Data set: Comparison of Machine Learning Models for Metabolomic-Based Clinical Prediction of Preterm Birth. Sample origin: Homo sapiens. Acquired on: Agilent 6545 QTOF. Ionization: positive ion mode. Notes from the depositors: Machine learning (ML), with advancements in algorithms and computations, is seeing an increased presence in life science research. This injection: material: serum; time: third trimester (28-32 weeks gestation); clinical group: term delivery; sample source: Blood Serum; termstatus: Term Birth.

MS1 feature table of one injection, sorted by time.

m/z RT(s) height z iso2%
147.952 885 1.2e3 - -
102.954 885 1.1e3 - -
243.884 886 6.6e3 1 37
126.967 886 4.4e3 - -
142.991 886 3.5e3 - -
185.988 886 2.2e3 - -
286.905 886 1.7e3 1 -
75.945 886 9.6e2 - -
523.433 887 1.1e3 1 -
595.491 887 1.1e3 1 -
199.169 888 9.7e2 - -
597.506 889 2.0e3 1 -
253.252 891 1.8e3 1 -
299.257 891 4.3e3 1 -
263.236 891 2.1e3 - -
656.425 897 1.0e3 1 -
621.495 898 9.4e2 - -
651.422 898 9.4e2 1 -
104.106 903 1.2e3 - -
118.122 903 1.1e3 - -
226.951 904 1.4e3 - -
90.507 905 3.1e3 - -
122.053 916 4.1e3 - -
924.013 950 3.4e3 - -
924.013 988 3.6e3 1 -
924.013 997 3.6e3 - -
924.013 1019 3.7e3 - -
